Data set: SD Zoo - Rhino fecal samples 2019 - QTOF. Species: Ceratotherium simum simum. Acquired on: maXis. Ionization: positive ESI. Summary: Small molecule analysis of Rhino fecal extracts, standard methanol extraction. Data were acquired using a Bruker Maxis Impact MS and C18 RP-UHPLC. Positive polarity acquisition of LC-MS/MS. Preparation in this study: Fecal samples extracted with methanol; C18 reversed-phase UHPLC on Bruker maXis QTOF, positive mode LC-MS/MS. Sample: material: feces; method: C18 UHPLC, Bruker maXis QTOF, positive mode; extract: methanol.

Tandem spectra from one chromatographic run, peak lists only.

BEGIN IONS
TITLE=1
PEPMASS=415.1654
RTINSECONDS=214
153.0233 3
189.0444 4
207.0568 2
209.0491 19
227.0597 58
228.0634 6
245.0712 100
246.0733 10
263.0823 78
264.0846 7
281.0887 5
415.1642 5
END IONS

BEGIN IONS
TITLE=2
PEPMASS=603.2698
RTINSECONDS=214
227.0603 23
228.0598 3
245.0716 44
246.0772 4
263.0818 56
264.0847 5
281.0895 7
415.1648 100
416.1677 21
417.1713 5
433.1740 4
END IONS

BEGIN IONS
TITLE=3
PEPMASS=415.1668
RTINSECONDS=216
153.0234 8
171.0327 6
179.0714 5
209.0480 23
227.0598 30
228.0635 8
229.0611 5
245.0167 6
245.0705 100
246.0727 9
261.0542 6
263.0806 92
264.0865 11
281.0934 8
END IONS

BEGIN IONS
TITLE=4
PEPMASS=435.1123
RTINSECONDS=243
107.0513 34
297.0424 6
311.0577 23
323.0588 43
324.0626 10
384.0673 11
399.0913 38
400.0970 9
401.0610 5
402.0806 15
403.0803 7
417.1015 100
418.1056 23
435.1134 13
END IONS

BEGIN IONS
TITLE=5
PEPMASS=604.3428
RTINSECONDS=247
133.0860 4
601.3388 4
604.3417 100
END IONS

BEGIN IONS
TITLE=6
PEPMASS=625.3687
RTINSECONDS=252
393.9792 3
455.9965 2
468.2588 4
476.0033 3
477.9951 5
540.0132 14
541.0170 3
558.0250 5
593.3378 3
622.0375 100
623.0408 25
END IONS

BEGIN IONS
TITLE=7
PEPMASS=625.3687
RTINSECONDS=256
331.9585 2
393.9785 3
413.9840 2
455.9957 2
468.2550 4
476.0020 3
477.9964 5
540.0156 12
558.0237 4
593.3430 3
622.0375 100
623.0388 22
END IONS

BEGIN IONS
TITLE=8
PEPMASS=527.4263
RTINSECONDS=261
100.0776 28
109.1030 3
123.0480 2
133.0848 4
147.1169 3
171.1522 26
298.2413 13
299.2470 5
369.3184 9
411.3282 10
485.4066 3
509.4242 3
525.2867 2
527.4232 100
END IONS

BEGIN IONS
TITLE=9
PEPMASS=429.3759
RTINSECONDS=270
101.0625 5
126.0933 6
144.1071 5
146.0294 4
156.1044 4
181.0865 4
244.1914 6
259.0830 5
302.2022 8
306.2849 5
334.2798 16
370.2983 5
429.3766 100
END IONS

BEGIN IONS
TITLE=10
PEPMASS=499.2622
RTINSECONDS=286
211.0932 2
231.0974 5
239.0939 2
251.1014 7
257.1105 3
269.1104 36
270.1168 5
287.1211 58
288.1274 7
305.1321 100
306.1333 14
307.1354 3
323.1426 7
499.2642 13
END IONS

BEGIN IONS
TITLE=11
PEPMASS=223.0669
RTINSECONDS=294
73.0476 16
75.0269 8
166.9889 9
191.0045 41
192.0008 13
207.0347 73
208.0362 13
209.0146 100
210.0158 23
211.0145 10
END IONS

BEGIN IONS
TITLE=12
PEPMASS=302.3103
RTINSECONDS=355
88.0774 9
102.0937 10
106.0882 11
136.1240 4
149.1026 5
284.3024 16
302.3093 100
END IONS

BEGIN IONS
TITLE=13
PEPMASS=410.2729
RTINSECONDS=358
84.0834 2
155.0118 6
238.2566 100
239.2591 20
256.2674 24
257.2708 4
336.2368 6
392.2603 3
410.2732 5
END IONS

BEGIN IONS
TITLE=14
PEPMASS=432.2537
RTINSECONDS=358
119.0888 6
130.0947 4
147.1139 4
153.1336 4
159.1226 4
176.9946 36
195.0065 5
389.2116 100
390.2172 19
END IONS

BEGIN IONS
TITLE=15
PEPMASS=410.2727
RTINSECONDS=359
84.0821 3
95.0886 3
98.9855 3
155.0127 8
238.2559 100
239.2597 22
256.2670 24
257.2694 4
336.2323 7
337.2343 2
392.2602 3
410.2733 7
END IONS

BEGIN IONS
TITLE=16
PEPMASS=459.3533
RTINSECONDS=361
119.0872 24
121.1028 27
133.1053 36
145.1034 37
147.1178 35
159.1186 23
173.1343 39
175.1505 37
177.1654 31
187.1515 100
189.1673 36
201.1677 41
233.1580 79
247.1716 29
END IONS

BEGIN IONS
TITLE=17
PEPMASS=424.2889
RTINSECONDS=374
98.9862 2
155.0122 5
252.2727 100
253.2748 23
270.2816 23
271.2865 4
350.2495 4
406.2784 5
424.2875 5
END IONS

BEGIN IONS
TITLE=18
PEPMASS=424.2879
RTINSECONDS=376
84.0819 5
155.0119 7
252.2724 100
253.2762 24
270.2834 22
271.2867 5
350.2511 11
406.2758 5
424.2895 6
END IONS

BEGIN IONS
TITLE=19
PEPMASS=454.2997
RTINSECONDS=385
95.0875 7
109.1042 6
119.0870 6
121.1042 8
147.1199 6
155.0142 10
185.1362 5
187.1514 13
282.2823 11
283.2858 6
313.2777 100
314.2824 22
397.2055 33
398.2145 6
END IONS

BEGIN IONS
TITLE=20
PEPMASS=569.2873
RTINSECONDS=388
123.0430 9
237.1153 7
251.1273 6
269.1361 8
283.1198 7
293.1337 6
357.1535 6
397.2032 7
465.2470 7
511.2748 5
549.2581 6
567.2697 30
567.3838 6
569.2857 100
END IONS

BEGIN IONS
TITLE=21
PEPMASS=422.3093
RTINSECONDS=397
109.0068 9
150.1513 6
163.0799 7
179.0702 6
182.0614 8
195.1025 6
237.1187 6
252.2670 9
348.2394 8
348.2759 27
404.2975 100
405.3111 11
END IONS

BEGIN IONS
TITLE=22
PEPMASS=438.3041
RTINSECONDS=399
95.0890 4
98.9852 4
123.0433 3
131.0895 4
147.1171 3
187.1548 4
237.1105 4
266.2884 100
267.2922 19
284.2994 31
285.3004 5
364.2694 5
420.2948 6
438.3053 7
END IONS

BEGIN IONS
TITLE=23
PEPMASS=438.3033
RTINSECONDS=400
93.0724 11
121.1047 10
123.1202 5
155.0146 13
161.1355 6
175.1506 7
253.1482 5
266.2872 100
267.2912 14
284.2983 30
285.2975 7
307.1568 6
364.2653 5
438.3015 6
END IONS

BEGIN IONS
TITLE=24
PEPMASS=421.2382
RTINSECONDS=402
93.0691 6
133.1030 6
141.0917 6
146.9825 72
147.9869 6
203.0488 6
221.0549 23
252.2698 7
321.1491 53
348.2723 16
404.2959 15
405.3106 6
419.1898 26
421.2372 100
END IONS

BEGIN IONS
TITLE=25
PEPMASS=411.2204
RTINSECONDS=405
100.0784 3
112.1154 3
123.0833 3
133.1060 3
149.1358 3
163.1115 3
175.0361 4
179.1051 4
335.2002 3
338.3477 5
339.3541 3
395.4050 8
409.1857 3
411.2216 100
END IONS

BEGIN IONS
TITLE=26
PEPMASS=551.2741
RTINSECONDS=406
123.0340 3
157.0224 4
193.0879 4
307.1467 3
411.2102 3
423.2083 4
492.2796 3
521.2563 4
523.2489 6
548.3061 4
551.2707 100
END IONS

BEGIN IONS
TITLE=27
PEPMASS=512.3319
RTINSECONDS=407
116.0742 6
123.0460 6
133.0901 6
164.0826 5
177.1132 6
193.0883 4
237.1153 7
255.2355 5
279.1243 4
312.2926 13
313.2951 4
451.3279 4
512.3327 100
END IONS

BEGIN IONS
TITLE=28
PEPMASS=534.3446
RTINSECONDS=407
89.0618 5
123.0406 4
133.1006 3
137.0597 4
495.3184 3
508.2195 5
531.3120 4
531.3697 4
534.3454 100
END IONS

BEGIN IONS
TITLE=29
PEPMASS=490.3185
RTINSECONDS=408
123.0438 6
309.2123 6
327.2259 12
341.2413 6
345.2311 16
346.2367 9
405.2032 27
406.2039 8
423.2133 25
424.2169 5
425.2169 6
441.2254 7
487.3150 9
490.3162 100
END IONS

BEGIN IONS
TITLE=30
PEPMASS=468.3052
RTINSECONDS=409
89.0611 6
107.0861 6
123.0405 5
179.0709 5
213.1681 5
223.0957 5
237.1091 9
277.0995 6
293.3067 7
311.3174 5
411.2194 80
412.2217 9
425.2458 6
468.3034 100
END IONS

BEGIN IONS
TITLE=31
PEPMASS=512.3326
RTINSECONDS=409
73.0298 5
113.0614 3
179.1130 3
181.0832 4
251.1308 4
255.2376 4
265.1467 3
312.2924 15
353.1666 3
512.3304 100
END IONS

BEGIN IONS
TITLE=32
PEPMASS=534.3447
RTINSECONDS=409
89.0614 9
123.0420 11
133.0886 10
179.1122 5
411.2270 5
465.2676 7
508.2172 24
509.2200 11
531.3537 7
532.2864 5
534.3431 100
END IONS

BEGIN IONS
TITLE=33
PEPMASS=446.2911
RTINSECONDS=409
89.0619 10
123.0448 13
133.0881 22
309.2127 20
323.2291 14
327.2245 18
341.2498 11
345.2354 31
405.2089 34
406.2112 14
423.2141 43
424.2184 11
441.2238 10
446.2930 100
END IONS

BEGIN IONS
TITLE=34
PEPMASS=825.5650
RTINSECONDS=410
137.0616 2
411.2142 3
825.5655 100
END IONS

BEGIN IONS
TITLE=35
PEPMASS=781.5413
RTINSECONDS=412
137.0553 2
181.0871 3
197.0844 2
411.2180 3
781.5400 100
END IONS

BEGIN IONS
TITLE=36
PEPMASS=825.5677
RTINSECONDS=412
295.1188 3
367.1737 4
411.2202 4
825.5643 100
END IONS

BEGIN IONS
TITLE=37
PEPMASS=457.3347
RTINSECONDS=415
119.0872 5
123.0422 8
145.1044 4
147.1195 4
179.0703 4
235.1646 4
267.1245 4
269.2279 4
311.1335 4
455.3132 5
457.3344 100
END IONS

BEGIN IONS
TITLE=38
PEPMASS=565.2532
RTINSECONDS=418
463.2158 1
477.2028 1
478.2440 1
492.2223 1
493.2625 1
494.2659 1
506.2385 4
507.2485 2
508.2558 1
521.2573 2
536.2200 1
537.2573 2
538.2568 1
565.2518 100
END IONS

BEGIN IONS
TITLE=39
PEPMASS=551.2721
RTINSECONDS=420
123.0436 1
453.2779 1
463.2217 1
478.2485 1
479.2170 1
479.2873 3
493.2443 1
509.2527 1
521.2565 2
522.2319 24
523.2368 9
524.2441 4
533.2540 2
551.2729 100
END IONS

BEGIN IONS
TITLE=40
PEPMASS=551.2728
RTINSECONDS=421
449.2050 1
450.2467 2
463.2197 3
464.2226 1
479.2874 5
480.2903 2
494.2319 3
507.2051 1
509.2628 2
521.2549 2
522.2330 35
523.2378 15
524.2628 2
551.2725 100
END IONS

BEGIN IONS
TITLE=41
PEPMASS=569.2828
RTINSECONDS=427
123.0436 7
165.0559 5
209.0826 7
251.0831 5
479.2217 7
480.2444 6
507.2413 6
523.2664 8
544.6781 8
551.2763 15
566.2548 25
567.2629 33
567.3786 6
569.2855 100
END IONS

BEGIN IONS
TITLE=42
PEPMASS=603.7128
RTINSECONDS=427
133.0874 16
177.1171 11
179.0703 9
215.0720 9
269.1424 9
600.3831 13
601.3656 12
603.7057 100
END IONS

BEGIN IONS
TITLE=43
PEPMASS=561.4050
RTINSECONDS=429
89.0596 4
123.0426 8
133.0873 8
180.0786 4
253.1473 5
443.3533 4
465.3080 4
559.2650 4
559.3508 16
559.6800 9
561.4030 100
END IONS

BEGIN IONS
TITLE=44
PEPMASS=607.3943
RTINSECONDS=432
89.0632 3
107.0864 3
123.0454 4
179.1129 3
181.0846 4
237.1100 3
281.1409 3
321.2448 3
323.1459 5
373.2326 3
541.3480 3
604.0367 3
605.4310 80
607.3906 100
END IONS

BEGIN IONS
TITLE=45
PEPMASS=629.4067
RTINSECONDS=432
89.0621 7
137.0585 3
165.0889 3
177.1109 5
193.0875 5
207.1027 4
209.0816 3
211.1000 4
224.0991 3
295.1597 3
325.1612 4
351.2171 4
627.3474 4
629.4065 100
END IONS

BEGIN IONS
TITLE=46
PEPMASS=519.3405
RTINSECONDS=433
89.0606 5
197.0826 3
223.0930 3
343.2275 3
475.1512 3
481.3683 4
517.3780 100
519.3396 72
END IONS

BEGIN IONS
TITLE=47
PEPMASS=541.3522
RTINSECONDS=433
89.0612 4
133.0882 4
173.0997 5
175.0320 3
177.1163 4
179.0718 4
181.0841 3
209.0822 3
267.1268 3
423.2224 3
538.3387 3
539.2744 7
539.3882 3
541.3525 100
END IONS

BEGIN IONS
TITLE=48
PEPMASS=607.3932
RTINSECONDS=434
119.0846 3
197.0780 3
251.1364 2
307.1576 2
309.1469 3
309.2037 4
321.1667 3
321.2408 11
353.1898 3
355.2203 4
549.2592 3
605.3568 8
605.4318 100
607.3947 48
END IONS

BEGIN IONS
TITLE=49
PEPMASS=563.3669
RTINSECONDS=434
123.0423 2
133.0865 3
166.0912 2
237.1070 2
263.1304 3
321.2455 4
495.2812 2
503.2474 2
523.2795 9
538.2770 2
547.2439 3
561.3216 3
561.4042 100
563.3657 74
END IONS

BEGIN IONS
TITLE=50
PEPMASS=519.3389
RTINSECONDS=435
123.0833 3
177.1196 4
237.1121 3
321.2429 4
329.1564 2
343.2261 4
401.2476 3
517.3178 4
517.3762 100
519.3413 60
END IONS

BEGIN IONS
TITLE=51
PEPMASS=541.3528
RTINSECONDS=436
123.0440 10
133.0847 5
135.0870 5
157.0168 6
157.1037 5
179.0672 5
181.0853 12
193.1261 6
221.1169 5
223.0974 6
239.0937 5
309.1318 5
539.2490 8
541.3519 100
END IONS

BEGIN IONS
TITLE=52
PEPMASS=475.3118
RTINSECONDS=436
95.0846 4
123.1186 6
139.0780 4
343.2236 5
347.2558 4
355.2242 4
472.2869 3
473.3505 100
475.3152 45
END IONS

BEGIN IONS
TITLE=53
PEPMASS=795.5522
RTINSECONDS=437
321.2427 2
343.2304 3
351.2308 1
385.1920 1
493.2499 1
510.2797 1
792.5277 1
795.5562 100
END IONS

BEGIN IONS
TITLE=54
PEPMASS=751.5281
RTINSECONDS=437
123.0453 2
123.0802 2
211.0936 2
237.1125 2
343.2294 2
749.5136 2
751.5255 100
END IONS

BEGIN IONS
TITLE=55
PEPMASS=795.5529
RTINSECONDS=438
343.2305 1
344.2237 2
385.1677 1
499.2177 1
795.5528 100
END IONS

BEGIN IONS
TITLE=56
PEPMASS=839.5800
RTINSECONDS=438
205.0885 4
209.0813 5
343.2250 5
361.1717 2
497.2365 2
708.6882 2
839.5819 100
END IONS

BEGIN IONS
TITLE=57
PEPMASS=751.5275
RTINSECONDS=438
95.0882 1
163.1117 1
181.0859 1
211.0988 2
237.1155 2
295.1582 2
309.2077 2
311.1501 1
321.2445 1
355.1720 1
409.2287 2
749.3964 2
751.5261 100
END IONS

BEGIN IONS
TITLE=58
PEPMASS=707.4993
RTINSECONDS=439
197.0801 2
235.1301 2
237.0828 2
251.0918 2
265.0991 2
343.2251 4
705.4004 4
705.5079 3
707.5013 100
END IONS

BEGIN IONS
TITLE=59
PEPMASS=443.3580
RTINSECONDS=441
95.0863 12
121.1034 10
133.1031 9
135.1187 13
149.1344 9
161.1366 8
175.1495 13
177.1663 100
178.1696 11
189.1655 15
190.1662 7
203.1820 27
283.2667 11
340.3319 9
END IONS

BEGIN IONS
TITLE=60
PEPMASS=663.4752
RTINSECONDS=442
121.0656 5
165.1055 3
223.0951 3
237.1125 4
299.1567 3
379.1822 3
661.4005 4
661.4606 3
663.4744 100
END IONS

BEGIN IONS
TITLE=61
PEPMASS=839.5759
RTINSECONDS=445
137.0580 6
197.0802 6
295.1535 5
837.4338 5
839.5798 100
END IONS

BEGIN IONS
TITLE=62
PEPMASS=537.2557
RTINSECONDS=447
137.0582 2
340.3263 7
408.2429 4
440.2242 2
464.2267 23
465.2340 11
477.2320 2
478.2373 3
509.2620 5
510.2674 3
520.2546 3
531.3013 2
535.2830 3
537.2569 100
END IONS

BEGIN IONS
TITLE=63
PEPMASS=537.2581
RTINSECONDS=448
283.2679 2
340.3251 4
393.2085 3
408.2383 2
436.2300 3
440.2206 4
464.2257 21
465.2316 9
478.2418 3
509.2624 7
519.2439 3
522.2382 3
535.2393 3
537.2577 100
END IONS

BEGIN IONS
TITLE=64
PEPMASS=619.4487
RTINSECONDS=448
289.9481 4
331.9604 7
351.9700 4
393.9777 11
413.9883 6
415.9829 9
455.9931 10
457.9897 8
476.0003 13
477.9987 20
540.0103 53
541.0159 4
558.0237 17
619.4460 100
END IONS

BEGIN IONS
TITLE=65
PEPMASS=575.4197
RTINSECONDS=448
123.0439 1
137.0594 2
137.0996 2
139.0744 2
181.0877 2
211.0915 1
447.2201 1
535.2755 15
536.2800 5
573.4234 2
575.4208 100
END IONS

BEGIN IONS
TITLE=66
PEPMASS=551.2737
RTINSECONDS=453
249.1115 8
251.0945 4
251.1230 5
277.1449 5
421.2471 4
463.2148 4
491.2543 5
492.2578 4
522.2667 5
523.2753 9
524.2773 4
525.2880 8
549.2531 12
551.2706 100
END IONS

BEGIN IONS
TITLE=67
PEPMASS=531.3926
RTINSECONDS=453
165.0562 6
237.1146 5
239.0938 4
267.1233 4
531.3942 100
END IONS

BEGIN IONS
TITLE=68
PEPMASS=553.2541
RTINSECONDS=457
422.2544 4
463.2586 4
478.2426 13
479.2450 6
481.2675 8
491.2460 4
509.2630 16
510.2651 5
523.2779 5
525.2551 19
526.2602 6
535.2386 4
551.2714 100
553.2523 48
END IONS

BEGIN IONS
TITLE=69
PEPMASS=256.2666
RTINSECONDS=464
88.0762 9
102.0920 15
123.0814 7
137.0985 5
139.0787 8
256.2662 100
END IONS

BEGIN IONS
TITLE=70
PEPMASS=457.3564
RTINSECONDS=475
115.0754 7
123.0453 6
137.0559 6
149.1341 7
151.0777 6
161.1337 7
163.1526 7
175.1476 9
181.0855 7
197.0786 8
203.1834 7
209.0802 6
455.3420 6
457.3561 100
END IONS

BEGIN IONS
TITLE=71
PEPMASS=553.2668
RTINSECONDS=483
139.0774 6
193.0874 7
237.1126 7
255.1169 6
279.1256 6
295.1550 7
307.1553 6
309.1764 10
351.1851 8
419.1855 8
550.2598 5
550.6285 11
551.2703 40
553.2634 100
END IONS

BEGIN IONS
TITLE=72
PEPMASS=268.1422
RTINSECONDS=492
188.0857 23
195.0954 46
196.1021 26
197.1122 20
202.1017 69
203.1104 18
208.0966 15
209.1072 45
210.1163 53
216.1013 55
217.1241 17
223.1077 25
224.1129 31
238.1306 100
END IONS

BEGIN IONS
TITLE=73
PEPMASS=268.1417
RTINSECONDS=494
195.0928 25
196.1022 24
197.1086 16
202.1018 100
203.1095 35
204.1155 29
209.1086 54
210.1174 38
211.1243 14
216.1009 47
217.1227 30
223.1073 24
224.1183 21
238.1307 91
END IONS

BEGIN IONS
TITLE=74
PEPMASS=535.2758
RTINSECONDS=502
435.2590 3
436.2657 2
437.2747 5
447.2240 3
449.2400 4
450.2419 1
463.2912 2
476.2627 3
506.2389 2
507.2813 7
508.2583 3
509.2966 10
510.3001 2
535.2759 100
END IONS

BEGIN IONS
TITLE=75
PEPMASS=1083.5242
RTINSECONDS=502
535.2762 100
536.2800 36
537.2898 22
538.2925 5
549.2550 2
END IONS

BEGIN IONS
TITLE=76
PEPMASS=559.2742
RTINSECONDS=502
123.0444 8
181.0860 6
195.1020 6
209.0829 5
255.1209 4
277.1431 5
295.1581 6
515.2903 5
539.2483 11
540.2522 6
541.2743 8
557.2576 30
557.4057 4
559.2748 100
END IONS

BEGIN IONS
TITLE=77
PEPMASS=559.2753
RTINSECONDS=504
123.0427 14
177.0944 12
195.1016 13
197.0806 8
237.1134 9
239.1263 7
301.2138 12
311.1476 12
513.2685 10
515.2917 8
539.2463 7
557.2573 40
557.4229 9
559.2729 100
END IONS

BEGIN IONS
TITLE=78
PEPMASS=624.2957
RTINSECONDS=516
393.9736 3
413.9807 3
415.9798 2
476.0003 3
477.9963 5
540.0121 12
545.2609 12
546.2617 4
558.0201 4
573.2582 3
605.2811 8
606.2838 3
622.0351 100
624.2966 4
END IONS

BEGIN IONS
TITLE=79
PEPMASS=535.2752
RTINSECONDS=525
123.0427 2
137.0597 2
163.0758 3
223.0975 3
237.1097 4
251.1273 2
282.2823 3
463.2857 3
476.2594 4
492.2537 3
507.2812 3
533.2518 3
533.3960 4
535.2753 100
END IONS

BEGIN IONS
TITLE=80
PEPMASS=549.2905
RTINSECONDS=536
123.0431 4
137.0616 2
181.0836 2
193.0853 1
197.0784 1
211.0989 2
237.1127 2
476.2633 3
506.2710 2
520.2562 1
521.2990 4
522.3021 2
547.4199 1
549.2921 100
END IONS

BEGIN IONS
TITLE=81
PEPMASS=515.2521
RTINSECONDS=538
121.0643 36
123.0434 100
137.0574 53
179.0695 54
181.0854 66
195.0997 38
197.0796 42
211.0932 31
235.1307 46
237.1118 87
251.1269 37
255.1205 27
295.1523 28
325.1687 52
END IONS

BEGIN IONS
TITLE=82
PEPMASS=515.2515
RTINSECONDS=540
123.0434 100
137.0593 82
139.0765 39
179.0699 50
181.0826 61
195.1006 63
197.0820 80
209.0793 60
211.0977 48
223.0930 45
237.1108 94
239.0909 36
295.1531 49
325.1669 38
END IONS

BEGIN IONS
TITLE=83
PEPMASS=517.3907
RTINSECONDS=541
121.0640 4
123.0436 17
137.0581 11
179.0695 5
181.0867 9
184.8896 5
195.0987 5
209.0778 5
223.0950 4
237.1141 9
253.1083 4
255.1206 5
515.3696 6
517.3922 100
END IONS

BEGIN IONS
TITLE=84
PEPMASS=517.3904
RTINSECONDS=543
123.0419 12
181.0840 3
195.1028 3
197.0815 3
211.0936 3
237.1140 11
238.1175 3
267.1205 3
269.1523 3
295.1553 4
515.2524 3
515.3327 3
515.3754 4
517.3891 100
END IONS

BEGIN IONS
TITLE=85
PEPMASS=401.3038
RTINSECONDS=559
123.0421 11
123.0792 3
132.9913 3
193.0844 4
195.0982 3
197.0821 3
211.0961 3
224.1004 3
237.1116 7
269.1431 2
399.1682 2
399.2217 3
401.3041 100
END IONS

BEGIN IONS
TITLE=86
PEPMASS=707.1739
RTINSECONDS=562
123.0432 6
137.0590 4
197.0788 2
209.0778 2
223.0642 5
224.0647 2
299.0645 2
311.1459 4
355.0695 4
357.0709 6
401.3018 8
705.3906 3
705.4377 3
707.1744 100
END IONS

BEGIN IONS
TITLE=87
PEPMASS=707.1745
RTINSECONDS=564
123.0443 3
179.0684 4
181.0838 3
195.1007 2
251.1269 3
295.1567 3
323.1486 4
356.0704 3
361.0344 3
401.3005 4
524.5154 3
705.4733 3
705.5345 3
707.1741 100
END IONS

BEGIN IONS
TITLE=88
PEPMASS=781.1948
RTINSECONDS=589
123.0423 5
137.0569 4
151.0751 3
195.0983 3
237.1112 4
251.1307 3
299.0628 3
355.0743 9
356.0743 5
357.0670 7
381.1850 4
429.3287 3
431.0910 3
781.1896 100
END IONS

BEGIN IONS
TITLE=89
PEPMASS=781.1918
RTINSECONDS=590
123.0426 3
223.0677 4
295.1549 3
299.0624 3
300.0655 4
355.0758 10
356.0739 4
357.0724 8
359.0287 4
373.1010 4
429.3338 5
777.5736 3
779.5850 3
781.1934 100
END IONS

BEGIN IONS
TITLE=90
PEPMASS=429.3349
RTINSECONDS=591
123.0418 3
163.1129 3
165.0931 18
166.0947 2
173.1343 2
177.0920 4
179.1057 2
191.1079 4
197.0802 2
205.1225 2
209.0773 2
223.0963 2
427.2972 3
429.3350 100
END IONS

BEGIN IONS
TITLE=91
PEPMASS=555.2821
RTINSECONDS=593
123.0425 50
137.0576 37
181.0843 32
195.1003 38
209.0799 29
221.1192 24
223.0942 29
237.1104 31
250.2549 27
262.2556 100
295.1529 50
311.1515 29
429.3346 54
553.2997 30
END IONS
